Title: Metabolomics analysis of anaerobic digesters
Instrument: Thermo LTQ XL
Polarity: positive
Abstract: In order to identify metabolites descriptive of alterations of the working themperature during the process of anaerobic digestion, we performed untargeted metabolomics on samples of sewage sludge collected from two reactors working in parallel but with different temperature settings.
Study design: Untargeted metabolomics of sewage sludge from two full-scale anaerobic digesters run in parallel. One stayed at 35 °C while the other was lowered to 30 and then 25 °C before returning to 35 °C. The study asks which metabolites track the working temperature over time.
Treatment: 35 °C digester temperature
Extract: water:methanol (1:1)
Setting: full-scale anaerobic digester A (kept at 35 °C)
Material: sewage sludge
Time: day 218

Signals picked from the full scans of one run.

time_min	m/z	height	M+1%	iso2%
2.71	79.989	3.7e5	-	-
2.71	252.051	8.6e3	-	-
2.71	251.993	8.4e3	-	-
2.73	290.268	1.9e4	-	-
2.73	233.149	1.5e4	-	-
2.73	128.070	1.3e4	-	-
2.73	120.065	9.4e3	-	-
2.74	74.096	1.0e5	5	-
2.74	252.095	1.9e4	-	-
2.76	252.099	1.7e4	-	-
2.76	228.178	9.9e3	-	-
2.76	252.089	9.5e3	-	-
2.77	59.060	1.4e5	-	-
2.77	145.097	6.2e4	-	-
2.77	83.060	2.4e4	-	-
2.77	81.988	1.6e4	-	-
2.77	123.091	1.1e4	-	-
2.79	79.989	3.9e5	-	-
2.79	184.928	8.4e3	-	-
2.80	537.214	1.5e4	-	-
2.80	200.902	1.2e4	-	-
2.80	105.042	9.2e3	-	-
2.82	60.044	2.3e5	-	-
2.82	227.175	6.6e4	-	-
2.82	268.096	1.7e4	-	-
2.83	79.989	3.2e5	-	-
2.83	144.982	8.5e4	-	-
2.83	252.117	1.9e4	-	-
2.85	59.060	1.2e5	-	-
2.85	165.113	1.0e4	-	-
2.86	79.989	3.3e5	1	-
2.86	287.116	5.5e4	-	-
2.86	101.071	1.6e4	-	-
2.88	253.106	5.4e4	-	-
2.88	252.121	1.7e4	-	-
2.90	252.104	4.8e4	-	-
2.93	69.044	6.0e4	-	-
2.93	139.049	9.6e3	-	-
2.97	252.114	5.2e4	-	-
2.97	148.096	3.8e4	-	-
2.97	137.043	3.3e4	-	-
2.97	553.209	1.4e4	-	-
2.97	196.027	1.1e4	-	-
2.97	286.121	8.8e3	-	-
2.99	90.055	1.4e4	-	-
2.99	118.086	1.2e4	-	-
3.00	64.015	2.2e5	-	-
3.04	269.101	1.6e4	-	-
3.05	69.044	1.5e5	-	-
3.07	300.201	5.6e4	15	-
3.07	394.352	1.2e4	-	-
3.08	60.044	2.5e5	-	-
3.08	59.060	1.4e5	-	-
3.08	157.993	1.4e4	-	-
3.08	123.091	9.4e3	-	-
3.10	79.989	3.7e5	-	-
3.10	504.194	1.0e4	-	-
3.10	350.326	8.1e3	-	-
3.11	159.027	1.1e4	-	-
3.13	69.044	1.9e5	-	-
3.14	90.055	9.0e3	-	-
3.14	150.077	8.8e3	-	-
3.16	268.109	1.7e4	-	-
3.17	252.103	3.6e4	-	-
3.19	64.015	2.8e5	-	-
3.19	137.064	1.3e4	-	-
3.21	287.116	4.3e4	-	-
3.22	137.043	5.9e4	-	-
3.22	252.116	2.8e4	-	-
3.27	74.096	9.9e4	-	-
3.27	136.999	1.2e4	-	-
3.28	101.071	1.6e4	-	-
3.30	175.020	9.2e3	-	-
3.31	60.044	2.2e5	-	-
3.31	64.015	1.8e5	-	-
3.33	164.110	1.4e5	-	-
3.35	224.114	1.7e4	-	-
3.35	268.111	1.2e4	-	-
3.38	217.154	1.4e4	-	-
3.38	165.113	1.1e4	-	-
3.38	137.032	8.3e3	-	-
3.41	69.044	2.7e5	3	-
3.41	64.015	2.3e5	-	-
3.41	273.084	2.3e4	-	-
3.41	268.099	2.1e4	-	-
3.42	60.044	2.3e5	-	-
3.42	164.110	1.5e5	-	-
3.42	287.116	5.1e4	-	-
3.42	175.001	4.6e4	-	-
3.44	79.989	3.5e5	1	5
3.44	114.091	1.6e4	-	-
3.45	163.017	1.8e4	-	-
3.49	137.043	5.8e4	-	-
3.50	138.049	2.7e5	1	-
3.50	137.064	9.4e3	-	-
3.52	136.999	1.4e4	-	-
3.53	137.068	1.4e4	-	-
3.53	137.092	1.3e4	-	-
3.53	137.057	8.1e3	-	-
3.56	60.044	2.6e5	-	-
3.56	137.022	1.5e4	-	-
3.56	268.110	1.1e4	-	-
3.56	182.948	1.1e4	-	-
3.58	79.989	3.4e5	-	-
3.58	69.044	3.0e5	-	-
3.58	64.015	2.4e5	-	-
3.61	520.189	8.5e3	-	-
3.63	203.139	1.9e4	-	-
3.63	389.131	1.2e4	-	-
3.64	79.989	3.4e5	-	-
3.67	311.146	1.1e4	-	-
3.67	114.091	1.1e4	-	-
3.70	60.044	2.5e5	-	-
3.70	199.180	1.9e4	-	-
3.72	79.989	3.5e5	-	-
3.73	136.061	3.7e5	-	-
3.73	275.075	2.0e4	-	-
3.73	139.051	1.1e4	-	-
3.73	51.193	9.3e3	-	-
3.75	79.989	3.7e5	-	-
3.78	137.039	2.0e4	-	-
3.81	136.061	3.5e5	4	-
3.83	60.044	2.5e5	-	-
3.83	356.041	1.5e4	-	-
3.83	286.118	1.5e4	-	-
3.84	136.061	3.5e5	-	-
3.86	74.096	9.7e4	-	-
3.89	138.049	3.3e5	1	-
3.89	69.044	2.8e5	-	-
3.89	137.092	1.7e4	-	-
3.91	59.060	1.2e5	-	-
3.91	138.042	5.9e4	-	-
3.91	136.999	1.5e4	-	-
3.91	292.052	1.2e4	-	-
3.92	136.061	3.6e5	4	-
3.92	69.044	2.5e5	-	-
3.92	137.023	9.6e3	-	-
3.95	64.015	2.9e5	-	-
3.95	268.096	1.2e4	-	-
3.97	74.096	9.3e4	-	-
3.97	124.086	1.2e4	-	-
3.98	291.049	1.1e5	-	-
3.98	272.100	1.4e4	-	-
4.00	69.044	3.0e5	-	-
4.00	140.081	1.4e4	-	-
4.00	166.072	8.5e3	-	-
4.01	89.079	1.4e4	-	-
4.01	118.086	1.1e4	-	-
4.01	327.201	9.8e3	-	-
4.01	137.055	8.4e3	-	-
4.03	182.948	1.5e4	-	-
4.03	166.974	8.1e3	-	-
4.05	235.082	1.9e4	-	-
4.05	144.138	8.6e3	-	-
4.06	69.044	2.3e5	-	-
4.06	254.096	3.6e4	-	-
4.06	538.198	2.6e4	-	-
4.08	505.178	1.1e5	21	-
4.08	344.228	4.9e4	-	-
4.08	388.147	2.2e4	-	-
4.09	287.116	4.4e4	-	-
4.09	259.107	8.1e3	-	-
4.11	136.062	3.5e5	4	-
4.11	164.110	1.4e5	-	-
4.11	311.146	1.4e4	-	-
4.14	51.193	8.7e3	-	-
4.14	109.075	8.5e3	-	-
4.14	137.057	8.2e3	-	-
4.14	345.231	8.2e3	-	-
4.15	64.015	3.1e5	-	-
4.15	99.055	1.0e4	-	-
4.15	123.092	9.0e3	-	-
4.17	60.044	2.7e5	-	-
4.17	138.049	2.7e5	-	-
4.17	111.066	1.4e4	-	-
4.20	112.050	8.5e3	-	-
4.22	136.061	3.9e5	4	-
4.23	177.032	1.8e4	-	-
4.25	138.049	2.8e5	-	-
4.25	60.044	2.3e5	-	-
4.25	137.058	8.9e3	-	-
4.26	111.066	1.4e4	-	-
4.26	286.107	8.9e3	-	-
4.26	109.076	8.5e3	-	-
4.28	137.092	1.3e4	-	-
4.28	137.022	1.1e4	-	-
4.29	64.015	3.4e5	-	-
4.29	83.060	1.8e4	-	-
4.29	269.107	1.3e4	-	-
4.33	83.060	3.2e4	-	-
4.33	521.173	2.4e4	-	-
4.33	340.161	1.9e4	-	-
4.33	136.999	1.3e4	-	-
4.33	137.054	1.1e4	-	-
4.34	60.044	2.7e5	-	-
4.34	189.123	9.7e3	-	-
4.34	164.037	9.5e3	-	-
4.39	137.041	2.1e4	-	-
4.39	101.071	1.6e4	-	-
4.44	137.068	1.1e4	-	-
